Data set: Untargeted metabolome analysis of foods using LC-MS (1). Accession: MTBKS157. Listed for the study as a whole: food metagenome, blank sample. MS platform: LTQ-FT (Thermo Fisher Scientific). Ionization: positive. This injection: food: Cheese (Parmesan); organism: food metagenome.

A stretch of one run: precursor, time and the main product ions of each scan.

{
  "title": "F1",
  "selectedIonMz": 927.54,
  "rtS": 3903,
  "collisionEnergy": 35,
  "peaks": [[739.103,311],[778.111,306],[805.059,392],[810.506,770],[811.714,336],[818.409,290],[848.721,334],[880.343,878],[881.327,666],[890.362,322],[890.986,508],[903.028,721],[908.297,999],[909.402,650]]
}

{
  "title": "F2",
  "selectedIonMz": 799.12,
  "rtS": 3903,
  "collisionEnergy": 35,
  "peaks": [[405.756,358],[667.617,321],[713.560,430],[733.756,352],[739.673,343],[742.281,416],[770.761,302],[774.482,418],[778.066,404],[779.148,592],[783.721,940],[785.012,999],[788.163,840],[788.962,309]]
}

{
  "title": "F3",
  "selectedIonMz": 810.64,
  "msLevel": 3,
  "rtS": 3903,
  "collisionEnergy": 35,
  "peaks": [[359.891,382],[377.649,708],[434.422,262],[506.381,393],[510.304,271],[516.188,394],[521.573,584],[550.354,516],[634.608,393],[635.698,775],[663.641,449],[680.225,788],[697.350,999],[793.684,794]]
}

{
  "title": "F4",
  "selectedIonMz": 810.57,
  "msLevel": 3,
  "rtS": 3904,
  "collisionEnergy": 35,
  "peaks": [[473.400,444],[499.415,300],[516.257,783],[517.053,682],[531.383,230],[550.290,431],[601.653,191],[662.258,935],[679.491,540],[697.696,999],[776.371,296],[792.645,293],[793.667,461],[794.526,320]]
}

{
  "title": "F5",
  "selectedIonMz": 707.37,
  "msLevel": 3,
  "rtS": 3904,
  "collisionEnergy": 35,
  "peaks": [[459.065,78],[485.602,213],[572.061,130],[588.029,481],[613.467,178],[622.592,76],[638.566,148],[649.643,191],[652.587,273],[667.463,225],[668.554,180],[682.088,159],[689.510,106],[692.966,999]]
}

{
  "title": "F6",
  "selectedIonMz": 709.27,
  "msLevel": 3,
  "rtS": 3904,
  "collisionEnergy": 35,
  "peaks": [[343.132,400],[572.582,273],[598.517,332],[606.881,231],[625.786,508],[650.701,206],[652.663,136],[667.753,457],[678.252,999],[678.855,118],[684.119,308],[694.490,862]]
}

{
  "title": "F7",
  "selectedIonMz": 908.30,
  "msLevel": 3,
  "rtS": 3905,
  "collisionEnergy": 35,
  "peaks": [[528.184,430],[639.365,74],[662.450,887],[671.321,518],[785.070,614],[827.907,999],[879.644,199],[889.737,174]]
}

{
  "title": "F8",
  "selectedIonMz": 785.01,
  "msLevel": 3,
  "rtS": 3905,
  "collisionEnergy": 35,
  "peaks": [[682.973,178],[683.803,49],[712.151,999],[714.616,98],[727.161,92],[769.464,68],[771.886,207]]
}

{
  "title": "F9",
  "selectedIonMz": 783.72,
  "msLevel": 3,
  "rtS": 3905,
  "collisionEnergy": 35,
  "peaks": [[354.305,106],[474.520,48],[587.979,77],[769.230,270],[771.060,999]]
}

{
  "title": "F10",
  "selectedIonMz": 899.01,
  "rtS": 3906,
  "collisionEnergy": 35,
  "peaks": [[788.358,887],[810.611,999],[835.575,552],[848.775,497],[860.564,395],[864.922,673],[869.530,330],[871.633,349],[875.264,624],[878.480,410],[880.761,855],[882.759,494],[883.618,458],[886.938,839]]
}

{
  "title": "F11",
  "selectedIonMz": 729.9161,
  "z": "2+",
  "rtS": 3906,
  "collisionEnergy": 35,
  "peaks": [[461.619,77],[473.342,622],[664.326,227],[771.394,62],[776.435,128],[777.953,64],[814.093,86],[830.026,225],[837.141,96],[852.947,125],[867.374,88],[896.712,61],[968.353,509],[986.479,999]]
}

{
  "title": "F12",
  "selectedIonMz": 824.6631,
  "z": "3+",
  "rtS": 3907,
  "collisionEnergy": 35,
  "peaks": [[810.157,436],[810.873,375],[811.599,417],[880.889,440],[899.128,733],[928.918,346],[944.352,999],[1883.091,317],[1929.704,902],[1940.421,430],[1974.754,389],[1988.667,457],[1992.273,332],[1997.890,387]]
}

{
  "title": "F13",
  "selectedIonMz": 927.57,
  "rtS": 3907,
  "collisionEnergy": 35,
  "peaks": [[810.545,911],[811.608,481],[814.664,398],[878.984,326],[880.533,999],[881.370,447],[892.671,411],[899.213,277],[902.723,644],[908.329,489],[909.012,323],[909.969,354],[912.601,329],[914.006,366]]
}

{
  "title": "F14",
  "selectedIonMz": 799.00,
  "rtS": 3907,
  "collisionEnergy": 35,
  "peaks": [[406.107,772],[668.660,523],[713.630,712],[734.372,433],[746.240,417],[768.843,455],[771.190,481],[778.327,528],[779.281,898],[781.674,756],[783.446,999],[784.480,438],[785.305,567],[788.246,870]]
}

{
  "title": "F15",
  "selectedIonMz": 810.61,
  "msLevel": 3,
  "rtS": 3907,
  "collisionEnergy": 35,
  "peaks": [[434.418,633],[499.470,402],[516.483,410],[636.786,431],[637.625,603],[651.834,553],[679.208,763],[697.592,999],[698.660,406],[748.411,475],[765.695,545],[776.724,477],[793.541,572],[794.735,592]]
}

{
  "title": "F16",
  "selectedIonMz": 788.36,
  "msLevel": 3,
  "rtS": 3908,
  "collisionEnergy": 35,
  "peaks": [[746.280,999]]
}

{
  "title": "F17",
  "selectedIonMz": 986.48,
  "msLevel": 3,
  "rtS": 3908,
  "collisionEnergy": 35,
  "peaks": [[311.155,276],[368.593,329],[412.443,210],[420.796,309],[454.185,195],[507.372,177],[574.278,262],[725.256,399],[788.489,298],[869.443,349],[887.308,328],[897.005,295],[968.610,999],[969.278,720]]
}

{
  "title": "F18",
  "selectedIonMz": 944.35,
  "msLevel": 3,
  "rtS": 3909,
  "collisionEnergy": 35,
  "peaks": [[667.650,169],[739.578,305],[802.958,387],[803.560,431],[841.948,551],[847.946,729],[850.900,273],[882.269,605],[885.209,816],[892.621,237],[922.720,999],[923.586,168],[925.611,559],[933.665,234]]
}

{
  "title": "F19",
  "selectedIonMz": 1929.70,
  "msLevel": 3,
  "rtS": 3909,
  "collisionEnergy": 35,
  "peaks": [[1726.867,61],[1866.796,161],[1870.174,959],[1873.786,98],[1882.999,142],[1890.327,82],[1892.573,162],[1902.786,999],[1905.345,178],[1911.639,109],[1912.999,349],[1920.388,178],[1925.826,145],[1927.552,283]]
}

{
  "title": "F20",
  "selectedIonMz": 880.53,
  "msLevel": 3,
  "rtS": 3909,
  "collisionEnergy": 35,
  "peaks": [[562.457,540],[768.727,999],[792.925,87],[878.807,90]]
}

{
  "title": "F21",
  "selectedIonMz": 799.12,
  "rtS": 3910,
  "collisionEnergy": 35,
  "peaks": [[405.787,524],[406.481,297],[739.171,315],[745.844,323],[768.970,362],[771.956,595],[779.107,590],[779.777,467],[781.824,594],[783.216,311],[784.085,551],[785.177,999],[786.084,399],[788.893,585]]
}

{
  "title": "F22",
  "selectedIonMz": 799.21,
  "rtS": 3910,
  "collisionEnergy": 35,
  "peaks": [[405.793,524],[701.524,378],[713.581,455],[742.881,370],[745.696,440],[759.986,644],[774.918,398],[779.146,999],[779.976,339],[784.145,557],[785.282,553],[786.334,500],[787.362,657],[788.419,367]]
}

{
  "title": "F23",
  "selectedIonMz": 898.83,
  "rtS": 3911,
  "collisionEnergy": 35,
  "peaks": [[769.021,284],[788.448,310],[810.486,999],[811.467,433],[821.520,341],[830.555,423],[837.158,291],[862.641,554],[865.816,277],[869.362,297],[877.703,470],[880.948,440],[881.762,338],[882.760,556]]
}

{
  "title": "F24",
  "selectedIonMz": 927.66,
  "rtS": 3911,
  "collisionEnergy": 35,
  "peaks": [[810.569,999],[811.597,289],[857.155,259],[880.482,705],[881.312,245],[890.207,243],[892.795,346],[896.900,228],[899.126,297],[903.018,664],[906.399,253],[908.779,812],[911.343,415],[913.849,575]]
}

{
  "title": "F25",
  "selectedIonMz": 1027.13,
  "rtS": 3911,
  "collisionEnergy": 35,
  "peaks": [[810.576,600],[859.657,326],[923.278,382],[924.014,344],[960.765,548],[962.718,301],[992.668,638],[994.487,455],[1000.623,537],[1001.727,571],[1002.655,305],[1007.166,393],[1008.950,999],[1010.958,382]]
}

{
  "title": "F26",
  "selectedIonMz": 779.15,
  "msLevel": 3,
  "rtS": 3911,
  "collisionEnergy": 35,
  "peaks": [[227.125,105],[329.558,269],[507.978,292],[522.400,97],[527.376,343],[552.375,129],[553.550,64],[596.584,123],[697.159,32],[705.402,200],[737.459,201],[751.449,238],[760.432,161],[765.685,999]]
}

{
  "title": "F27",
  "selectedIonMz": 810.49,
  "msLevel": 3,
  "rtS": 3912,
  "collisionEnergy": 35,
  "peaks": [[261.103,257],[374.182,175],[402.460,177],[458.319,174],[474.132,177],[516.372,835],[637.385,215],[651.644,393],[679.430,902],[697.613,999],[776.461,195],[785.473,674],[792.558,177],[793.556,716]]
}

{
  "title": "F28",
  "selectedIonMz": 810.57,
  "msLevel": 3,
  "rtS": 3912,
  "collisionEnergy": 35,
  "peaks": [[360.330,196],[388.527,240],[472.123,358],[499.629,247],[516.524,513],[550.542,150],[634.500,248],[635.597,387],[638.380,553],[679.416,999],[681.298,155],[697.205,209],[750.578,275],[793.308,775]]
}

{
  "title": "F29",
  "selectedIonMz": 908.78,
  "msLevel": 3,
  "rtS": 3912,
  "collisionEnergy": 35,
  "peaks": [[360.190,85],[554.781,85],[630.523,164],[672.545,35],[723.592,526],[727.591,179],[777.920,246],[867.822,183],[872.572,999]]
}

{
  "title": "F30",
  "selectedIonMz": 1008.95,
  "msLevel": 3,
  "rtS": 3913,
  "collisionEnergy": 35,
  "peaks": [[425.439,269],[713.829,437],[855.770,111],[931.736,268],[1001.172,999]]
}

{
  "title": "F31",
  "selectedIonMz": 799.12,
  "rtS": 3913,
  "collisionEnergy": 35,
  "peaks": [[667.556,404],[739.877,615],[746.216,746],[755.738,681],[766.731,996],[768.441,708],[769.369,612],[772.016,563],[778.347,999],[779.417,475],[781.478,945],[782.180,619],[784.909,850],[790.109,910]]
}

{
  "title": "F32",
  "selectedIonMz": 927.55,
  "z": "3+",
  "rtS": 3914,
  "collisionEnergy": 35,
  "peaks": [[810.584,312],[880.257,288],[892.764,164],[903.111,330],[908.649,277],[913.905,226],[1001.259,243],[1006.564,183],[1017.342,175],[1024.915,168],[1027.336,999],[1083.318,173],[1993.284,581],[1996.361,943]]
}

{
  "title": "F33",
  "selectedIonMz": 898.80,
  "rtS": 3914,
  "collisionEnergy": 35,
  "peaks": [[810.575,999],[811.546,679],[834.988,561],[857.768,418],[861.836,362],[862.922,386],[864.578,704],[873.938,483],[874.893,423],[881.298,657],[882.337,369],[883.142,898],[884.005,362],[884.876,541]]
}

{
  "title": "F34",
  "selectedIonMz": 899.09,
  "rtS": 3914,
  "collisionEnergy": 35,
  "peaks": [[769.035,292],[810.613,999],[811.708,355],[812.710,305],[835.072,339],[836.792,266],[859.885,238],[864.674,425],[867.710,265],[869.345,366],[874.901,439],[881.104,318],[881.788,310],[883.108,236]]
}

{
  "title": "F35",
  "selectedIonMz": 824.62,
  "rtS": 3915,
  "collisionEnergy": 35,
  "peaks": [[406.110,261],[713.587,207],[738.922,257],[745.392,140],[774.601,196],[787.018,122],[793.385,238],[795.556,105],[800.012,222],[808.651,306],[809.499,229],[810.729,999],[811.796,650],[814.981,107]]
}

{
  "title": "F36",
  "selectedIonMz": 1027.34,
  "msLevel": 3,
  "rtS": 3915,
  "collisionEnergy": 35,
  "peaks": [[810.508,135],[891.353,238],[920.260,148],[923.280,380],[942.385,347],[949.609,999],[958.259,330],[962.477,201],[963.195,256],[974.643,103],[994.526,182],[998.872,120],[1008.671,386],[1011.882,166]]
}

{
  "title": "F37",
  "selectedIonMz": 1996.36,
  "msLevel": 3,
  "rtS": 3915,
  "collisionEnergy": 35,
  "peaks": [[1876.246,148],[1902.681,129],[1911.416,76],[1919.227,135],[1920.976,142],[1930.451,139],[1932.835,184],[1942.941,999],[1951.228,62],[1959.319,76],[1967.330,97],[1975.112,621],[1978.031,226],[1994.824,143]]
}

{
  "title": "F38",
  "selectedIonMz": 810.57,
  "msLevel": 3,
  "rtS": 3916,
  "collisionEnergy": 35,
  "peaks": [[233.282,228],[482.124,272],[499.381,187],[516.398,999],[550.686,470],[638.328,173],[651.821,186],[663.209,544],[679.692,577],[697.581,268],[698.386,120],[707.324,491],[713.091,453],[765.430,333]]
}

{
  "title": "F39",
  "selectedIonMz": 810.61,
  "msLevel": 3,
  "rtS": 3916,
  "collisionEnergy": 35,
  "peaks": [[261.054,229],[474.543,409],[515.496,172],[516.351,764],[531.514,177],[634.490,279],[636.358,271],[651.368,266],[697.525,514],[714.302,214],[733.628,152],[779.526,250],[788.407,150],[793.307,999]]
}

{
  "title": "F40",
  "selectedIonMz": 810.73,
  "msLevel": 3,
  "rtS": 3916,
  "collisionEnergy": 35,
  "peaks": [[516.361,736],[612.566,624],[634.204,571],[662.291,663],[679.632,637],[697.688,789],[712.969,613],[726.262,502],[750.493,823],[758.618,479],[779.060,999],[781.508,994],[792.517,703],[793.417,961]]
}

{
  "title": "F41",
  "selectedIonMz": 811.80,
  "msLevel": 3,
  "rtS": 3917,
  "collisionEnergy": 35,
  "peaks": [[361.074,132],[381.522,194],[418.417,167],[499.609,216],[517.436,136],[534.524,297],[649.443,167],[652.528,304],[679.841,594],[698.674,712],[723.818,228],[776.209,165],[794.885,161],[797.328,999]]
}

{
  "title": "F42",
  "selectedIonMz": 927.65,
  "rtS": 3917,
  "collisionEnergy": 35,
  "peaks": [[735.065,236],[790.149,250],[810.683,655],[860.379,239],[875.584,301],[880.253,999],[890.275,311],[892.534,560],[897.340,327],[898.947,307],[899.583,326],[902.944,763],[908.935,586],[910.000,360]]
}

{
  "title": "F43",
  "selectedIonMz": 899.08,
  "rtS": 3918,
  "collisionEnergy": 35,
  "peaks": [[788.493,320],[810.556,999],[811.674,511],[860.385,293],[862.770,391],[863.963,318],[864.913,577],[869.233,329],[870.105,346],[874.988,292],[878.596,309],[880.945,707],[882.556,736],[883.415,557]]
}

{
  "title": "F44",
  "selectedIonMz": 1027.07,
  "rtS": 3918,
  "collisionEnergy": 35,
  "peaks": [[810.646,713],[924.848,333],[945.777,263],[960.532,659],[962.815,691],[981.769,328],[985.276,794],[992.622,387],[994.382,999],[1001.383,496],[1002.385,330],[1004.422,266],[1006.723,377],[1008.840,920]]
}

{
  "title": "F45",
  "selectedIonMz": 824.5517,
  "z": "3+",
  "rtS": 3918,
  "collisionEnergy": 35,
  "peaks": [[808.382,274],[810.508,772],[811.405,496],[812.543,395],[892.674,372],[899.055,916],[928.130,441],[944.279,999],[1946.212,263],[1970.778,380],[1973.113,538],[1975.788,734],[1980.001,282],[1991.418,859]]
}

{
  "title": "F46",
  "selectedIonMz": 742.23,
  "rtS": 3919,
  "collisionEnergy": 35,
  "peaks": [[406.105,298],[583.695,129],[629.996,199],[693.303,122],[708.654,323],[713.575,174],[720.314,216],[721.965,186],[726.870,346],[729.139,331],[729.897,390],[731.057,322],[731.813,353],[732.691,999]]
}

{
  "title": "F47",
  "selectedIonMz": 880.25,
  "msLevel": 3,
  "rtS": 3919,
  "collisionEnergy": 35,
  "peaks": [[385.762,222],[481.038,94],[552.183,126],[720.869,999],[742.710,61],[777.395,397],[781.067,121],[827.158,253]]
}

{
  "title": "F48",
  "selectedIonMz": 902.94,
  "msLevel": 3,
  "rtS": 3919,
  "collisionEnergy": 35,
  "peaks": [[249.646,78],[404.472,120],[642.674,113],[778.382,659],[881.308,999],[883.752,303]]
}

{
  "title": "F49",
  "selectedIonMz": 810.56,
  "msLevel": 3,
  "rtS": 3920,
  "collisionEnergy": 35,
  "peaks": [[261.190,342],[360.182,207],[401.287,130],[434.491,115],[451.747,133],[473.930,234],[488.512,128],[516.475,999],[534.601,193],[663.194,148],[679.283,104],[697.466,521],[793.201,453],[794.433,183]]
}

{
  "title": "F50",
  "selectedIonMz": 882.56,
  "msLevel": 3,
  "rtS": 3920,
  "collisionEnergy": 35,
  "peaks": [[236.860,999],[427.161,311],[455.122,739],[471.469,465],[486.746,228],[563.978,627],[591.971,433],[648.783,997],[680.596,422],[763.991,363],[868.346,228]]
}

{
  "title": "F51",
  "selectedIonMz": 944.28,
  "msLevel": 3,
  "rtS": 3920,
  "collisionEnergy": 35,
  "peaks": [[508.474,363],[567.765,304],[660.434,357],[831.086,318],[846.564,834],[852.196,568],[857.586,663],[864.649,559],[892.899,926],[903.245,883],[913.965,337],[916.557,688],[923.352,475],[925.609,999]]
}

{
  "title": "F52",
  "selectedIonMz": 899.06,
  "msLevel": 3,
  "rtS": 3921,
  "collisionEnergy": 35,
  "peaks": [[468.151,460],[788.501,267],[795.604,230],[810.564,287],[845.700,901],[851.737,105],[853.325,999],[867.688,357],[872.340,196],[885.420,705],[894.742,658]]
}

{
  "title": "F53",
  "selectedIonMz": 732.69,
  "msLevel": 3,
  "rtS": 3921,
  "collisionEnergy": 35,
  "peaks": [[242.126,131],[429.434,224],[452.895,174],[462.192,269],[574.969,564],[587.565,160],[588.751,529],[631.624,216],[650.781,52],[699.928,659],[709.131,999]]
}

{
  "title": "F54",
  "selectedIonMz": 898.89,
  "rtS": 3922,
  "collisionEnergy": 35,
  "peaks": [[770.171,280],[795.065,275],[810.529,958],[811.664,538],[821.146,259],[864.871,600],[865.524,532],[873.605,360],[874.636,304],[880.574,728],[881.595,773],[882.664,999],[883.630,504],[887.230,272]]
}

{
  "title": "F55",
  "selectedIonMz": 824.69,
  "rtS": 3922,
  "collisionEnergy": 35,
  "peaks": [[405.708,201],[667.652,145],[713.401,229],[739.344,242],[778.750,191],[791.687,157],[803.554,161],[805.443,230],[808.558,169],[809.867,217],[810.520,999],[811.718,732],[812.588,343],[814.517,150]]
}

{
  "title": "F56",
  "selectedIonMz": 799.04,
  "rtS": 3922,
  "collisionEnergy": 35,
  "peaks": [[405.988,814],[550.449,455],[739.571,452],[745.327,426],[768.631,703],[771.360,420],[772.050,479],[774.741,999],[777.951,584],[779.323,740],[781.349,440],[784.604,760],[785.632,865],[788.290,924]]
}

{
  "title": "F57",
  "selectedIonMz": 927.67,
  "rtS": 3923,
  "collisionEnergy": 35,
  "peaks": [[803.775,415],[808.117,332],[810.554,501],[815.066,338],[860.268,298],[880.181,310],[881.361,676],[890.144,539],[899.048,376],[903.312,500],[908.591,999],[909.380,571],[913.950,332],[917.174,354]]
}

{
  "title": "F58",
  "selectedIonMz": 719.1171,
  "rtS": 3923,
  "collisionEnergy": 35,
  "peaks": [[405.967,100],[667.675,62],[673.474,95],[690.003,69],[694.468,85],[696.241,179],[704.666,148],[705.502,386],[706.422,75],[707.410,994],[708.642,152],[709.291,999]]
}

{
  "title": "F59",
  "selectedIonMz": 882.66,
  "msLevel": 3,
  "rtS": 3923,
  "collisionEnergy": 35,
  "peaks": [[536.692,264],[584.208,394],[811.830,99],[859.750,187],[874.363,999]]
}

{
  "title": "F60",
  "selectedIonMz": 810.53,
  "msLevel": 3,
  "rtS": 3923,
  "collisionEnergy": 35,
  "peaks": [[379.117,135],[451.423,136],[488.541,110],[516.400,246],[579.324,105],[634.533,192],[651.397,99],[664.560,183],[679.983,612],[697.552,999],[698.550,155],[792.553,836],[793.440,530],[794.761,177]]
}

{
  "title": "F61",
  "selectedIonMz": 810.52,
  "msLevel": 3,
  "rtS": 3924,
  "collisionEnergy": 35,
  "peaks": [[261.108,256],[450.141,107],[499.237,380],[500.099,112],[516.402,897],[618.434,157],[634.854,277],[678.611,264],[679.497,186],[680.471,163],[697.571,999],[698.573,211],[792.589,224],[793.707,382]]
}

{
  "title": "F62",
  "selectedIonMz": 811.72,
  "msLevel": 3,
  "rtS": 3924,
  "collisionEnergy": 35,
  "peaks": [[398.207,222],[499.545,519],[500.587,233],[516.658,725],[517.709,356],[540.699,222],[652.524,200],[663.699,264],[681.780,206],[766.706,479],[779.698,588],[790.185,848],[795.427,310],[799.962,999]]
}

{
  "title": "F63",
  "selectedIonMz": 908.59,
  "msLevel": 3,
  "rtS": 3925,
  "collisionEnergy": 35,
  "peaks": [[438.535,171],[656.722,807],[871.465,999],[872.242,125],[890.638,141]]
}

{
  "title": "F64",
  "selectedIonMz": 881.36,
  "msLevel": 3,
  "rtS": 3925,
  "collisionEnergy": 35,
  "peaks": [[536.695,316],[619.459,52],[654.114,52],[682.548,133],[702.069,45],[710.739,183],[725.365,209],[782.084,584],[792.720,81],[798.212,41],[846.528,593],[854.740,999]]
}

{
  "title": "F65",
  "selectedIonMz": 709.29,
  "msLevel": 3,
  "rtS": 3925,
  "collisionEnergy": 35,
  "peaks": [[342.303,659],[438.506,124],[522.545,999],[568.504,389],[587.569,597],[693.028,315]]
}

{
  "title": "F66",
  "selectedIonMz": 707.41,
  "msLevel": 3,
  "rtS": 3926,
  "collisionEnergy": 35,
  "peaks": [[389.333,135],[475.836,147],[547.121,220],[550.138,302],[550.802,142],[591.675,347],[618.206,262],[655.595,166],[664.925,313],[672.942,132],[691.836,999],[692.451,412],[693.917,308],[695.946,208]]
}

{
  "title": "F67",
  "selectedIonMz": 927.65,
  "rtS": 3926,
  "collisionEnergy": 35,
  "peaks": [[810.609,625],[847.465,409],[856.793,362],[871.429,438],[876.367,415],[880.731,567],[883.141,566],[892.511,599],[895.568,530],[903.032,999],[909.260,511],[910.366,375],[911.364,831],[913.638,469]]
}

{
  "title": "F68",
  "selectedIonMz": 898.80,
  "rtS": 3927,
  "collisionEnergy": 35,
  "peaks": [[795.277,248],[809.915,349],[810.788,999],[811.596,415],[812.687,232],[814.736,210],[835.125,264],[837.759,244],[845.841,194],[851.541,208],[855.710,213],[857.780,262],[865.255,217],[881.327,473]]
}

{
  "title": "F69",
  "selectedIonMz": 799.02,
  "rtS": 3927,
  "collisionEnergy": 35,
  "peaks": [[405.944,692],[659.034,567],[745.499,541],[771.224,676],[773.791,521],[775.853,495],[778.030,759],[778.721,433],[779.509,999],[781.445,424],[783.467,447],[785.315,941],[786.205,727],[788.076,451]]
}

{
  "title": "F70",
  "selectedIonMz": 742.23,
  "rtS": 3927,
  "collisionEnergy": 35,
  "peaks": [[405.760,106],[550.585,114],[587.471,126],[644.171,153],[708.574,91],[713.528,208],[722.225,344],[727.114,385],[728.179,144],[729.178,185],[730.714,267],[731.360,248],[732.736,999],[734.783,108]]
}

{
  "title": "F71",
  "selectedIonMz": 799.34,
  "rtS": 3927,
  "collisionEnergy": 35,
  "peaks": [[406.020,840],[713.554,463],[739.091,460],[745.854,350],[763.231,313],[769.219,325],[771.125,373],[778.999,999],[781.862,851],[783.149,423],[784.044,474],[784.948,877],[786.390,540],[788.069,681]]
}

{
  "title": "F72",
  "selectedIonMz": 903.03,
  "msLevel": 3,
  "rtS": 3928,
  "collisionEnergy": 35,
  "peaks": [[763.704,274],[848.128,55],[856.450,783],[878.862,999],[881.363,382],[882.216,561],[883.356,261]]
}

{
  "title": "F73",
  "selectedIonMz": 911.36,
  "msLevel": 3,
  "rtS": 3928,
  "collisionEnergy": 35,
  "peaks": [[326.245,168],[437.391,999],[659.175,751],[660.814,168]]
}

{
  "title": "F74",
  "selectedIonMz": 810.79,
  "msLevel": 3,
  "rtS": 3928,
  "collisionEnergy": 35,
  "peaks": [[234.206,420],[277.405,188],[359.956,370],[499.439,514],[516.358,999],[517.376,431],[634.651,799],[635.655,338],[662.508,473],[697.549,299],[698.596,854],[714.851,639],[776.167,210],[793.365,928]]
}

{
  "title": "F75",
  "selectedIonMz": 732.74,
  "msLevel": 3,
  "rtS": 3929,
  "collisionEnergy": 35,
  "peaks": [[346.602,194],[389.477,214],[472.192,627],[507.888,259],[572.635,258],[577.680,437],[586.478,699],[639.665,493],[673.845,425],[690.176,999],[701.421,206],[718.288,762],[718.895,238],[720.783,537]]
}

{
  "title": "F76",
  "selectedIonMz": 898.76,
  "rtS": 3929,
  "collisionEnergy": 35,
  "peaks": [[550.455,307],[763.415,603],[810.567,999],[811.559,662],[818.226,365],[834.757,302],[845.589,665],[848.458,546],[861.497,635],[871.084,355],[874.621,443],[881.257,402],[884.712,335],[885.582,314]]
}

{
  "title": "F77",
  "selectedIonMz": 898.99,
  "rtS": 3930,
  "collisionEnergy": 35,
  "peaks": [[667.755,295],[714.395,247],[805.114,335],[810.582,999],[811.479,419],[835.258,586],[854.587,502],[863.235,300],[864.558,733],[876.057,432],[882.328,533],[883.161,347],[885.248,366],[887.819,435]]
}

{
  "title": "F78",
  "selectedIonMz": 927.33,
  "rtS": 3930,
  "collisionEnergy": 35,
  "peaks": [[810.630,840],[811.730,221],[826.324,295],[847.889,385],[880.283,498],[881.373,748],[882.541,208],[890.310,633],[892.469,278],[898.951,216],[902.866,999],[909.166,457],[911.654,559],[913.806,245]]
}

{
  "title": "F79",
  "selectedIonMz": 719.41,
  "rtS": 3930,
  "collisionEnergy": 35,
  "peaks": [[406.090,109],[522.313,165],[544.309,108],[665.523,131],[675.771,239],[692.912,158],[694.327,266],[697.923,242],[704.470,407],[705.497,515],[707.061,873],[707.685,565],[709.183,999],[710.128,365]]
}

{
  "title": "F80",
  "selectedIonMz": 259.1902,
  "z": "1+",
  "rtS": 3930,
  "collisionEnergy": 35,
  "peaks": [[205.242,23],[222.973,375],[241.137,999]]
}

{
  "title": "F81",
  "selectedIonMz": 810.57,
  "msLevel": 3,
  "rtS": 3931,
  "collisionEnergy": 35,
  "peaks": [[478.413,249],[499.534,458],[516.601,619],[527.394,194],[634.581,259],[651.546,410],[662.413,292],[679.601,398],[697.762,477],[731.397,192],[765.644,190],[793.558,804],[794.667,290],[800.216,999]]
}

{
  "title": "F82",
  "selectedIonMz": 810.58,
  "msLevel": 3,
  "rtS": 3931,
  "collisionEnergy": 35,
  "peaks": [[314.183,223],[451.415,61],[516.389,94],[563.361,222],[679.793,377],[697.385,999],[698.636,521],[747.436,423],[751.842,282],[776.437,147],[793.634,115]]
}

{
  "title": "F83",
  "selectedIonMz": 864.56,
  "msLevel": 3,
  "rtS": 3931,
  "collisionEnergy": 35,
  "peaks": [[444.261,130],[589.537,848],[681.032,567],[739.599,769],[753.075,522],[800.576,204],[830.560,277],[843.346,999]]
}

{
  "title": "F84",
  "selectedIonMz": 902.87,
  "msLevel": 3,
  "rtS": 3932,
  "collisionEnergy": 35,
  "peaks": [[571.494,174],[803.470,241],[865.756,999],[881.690,663],[892.801,46]]
}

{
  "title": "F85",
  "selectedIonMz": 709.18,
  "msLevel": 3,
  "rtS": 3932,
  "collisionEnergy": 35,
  "peaks": [[185.975,262],[281.116,126],[380.558,329],[472.280,624],[561.427,393],[583.873,278],[587.761,539],[653.721,356],[667.550,999],[668.591,551],[670.339,519],[701.000,331]]
}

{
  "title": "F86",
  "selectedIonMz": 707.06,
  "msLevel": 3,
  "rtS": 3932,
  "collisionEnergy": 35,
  "peaks": [[397.455,124],[562.772,384],[572.839,199],[573.463,146],[624.691,168],[626.432,308],[628.183,199],[648.496,475],[667.279,143],[673.199,999],[680.289,359],[683.703,733],[689.805,128],[694.377,370]]
}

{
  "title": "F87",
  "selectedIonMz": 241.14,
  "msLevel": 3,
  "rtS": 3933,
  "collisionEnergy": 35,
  "peaks": [[141.066,26],[143.339,29],[151.013,33],[177.127,169],[187.153,103],[205.019,281],[223.199,999],[225.345,24]]
}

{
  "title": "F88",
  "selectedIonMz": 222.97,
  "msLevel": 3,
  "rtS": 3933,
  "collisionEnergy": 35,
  "peaks": [[107.187,186],[138.989,37],[177.014,76],[180.762,96],[187.270,999],[205.149,381]]
}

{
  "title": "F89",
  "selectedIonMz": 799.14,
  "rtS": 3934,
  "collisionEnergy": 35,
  "peaks": [[405.838,600],[746.047,621],[747.120,600],[762.448,509],[767.199,521],[771.138,696],[771.873,531],[777.446,767],[778.443,602],[779.790,573],[781.509,467],[783.198,559],[783.980,999],[785.279,804]]
}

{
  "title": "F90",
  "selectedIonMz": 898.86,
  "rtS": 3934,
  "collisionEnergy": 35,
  "peaks": [[779.844,250],[785.285,243],[810.539,988],[811.628,777],[821.017,233],[831.128,394],[835.423,386],[862.140,407],[862.963,419],[864.609,508],[868.494,440],[869.334,293],[874.344,372],[880.945,999]]
}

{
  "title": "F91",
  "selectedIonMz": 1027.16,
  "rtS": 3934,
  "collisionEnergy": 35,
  "peaks": [[807.536,384],[820.728,342],[826.865,343],[923.440,475],[925.700,213],[945.902,465],[950.010,296],[952.278,537],[966.043,388],[971.361,762],[981.774,339],[1001.615,249],[1003.028,999],[1015.325,460]]
}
